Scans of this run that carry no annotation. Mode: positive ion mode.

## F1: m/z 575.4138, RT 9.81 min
mz        I
575.4114  999
573.3973  49
295.1492  39
197.0815  39

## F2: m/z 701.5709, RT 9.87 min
mz        I
701.5692  999
532.4394  7
531.4401  8
517.4221  16
476.3795  8
475.3636  10
463.3599  10
462.3634  42
461.3621  135
433.3256  29
419.3107  21
377.2709  15
237.1109  6
209.0801  7

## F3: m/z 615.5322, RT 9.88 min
mz        I
615.5348  999
613.5301  24
573.4862  21
348.2972  35
347.2943  172
309.1627  19
263.1245  26
255.1241  26
197.0798  24
195.0990  24
181.0820  21

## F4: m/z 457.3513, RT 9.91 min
mz        I
457.3513  999
325.1702  51
237.1109  46
181.0825  51

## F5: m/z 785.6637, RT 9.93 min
mz        I
785.6656  999
783.6486  342
783.5325  17
573.4830  20
545.4432  25
544.4462  61
543.4413  118
504.4089  24
503.4047  56
369.1924  19
261.1838  28
237.1109  23
197.0780  19
181.0859  21

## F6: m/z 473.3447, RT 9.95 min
mz        I
473.3451  999
471.3270  67
237.1080  45
209.0779  35

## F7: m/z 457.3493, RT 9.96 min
mz        I
457.3491  999
455.2273  33
237.1093  34
223.0943  43
197.0777  45
177.0856  34

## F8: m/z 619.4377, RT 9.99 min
mz        I
619.4379  999
617.4377  59
617.3259  42
616.4632  40
540.0087  42
380.3863  155
307.1526  30

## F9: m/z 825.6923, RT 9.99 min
mz        I
825.6913  999
600.4943  52
599.5074  104
503.4067  132
489.3923  36

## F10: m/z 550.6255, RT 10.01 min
mz        I
550.6265  999
548.3986  69
547.3751  113
547.3432  72
349.1596  51
235.1315  54
177.0897  51

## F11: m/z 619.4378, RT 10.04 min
mz        I
619.4385  999
617.4346  62
540.0070  40
437.2148  33
323.1476  39
197.0727  32
193.0848  31

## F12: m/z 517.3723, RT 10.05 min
mz        I
517.3713  999
515.3989  107
515.3526  107
255.1199  46
253.1435  38
181.0830  41

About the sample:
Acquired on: maXis
Study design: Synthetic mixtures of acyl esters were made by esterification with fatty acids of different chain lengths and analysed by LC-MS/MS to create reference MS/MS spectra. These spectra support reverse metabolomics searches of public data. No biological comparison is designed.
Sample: material: synthetic acyl ester mixture with fatty acid C15:1; method: LC-MS/MS, maXis Q-ToF, positive mode; run type: standard
Project: Synthetic mixtures of acyl esters
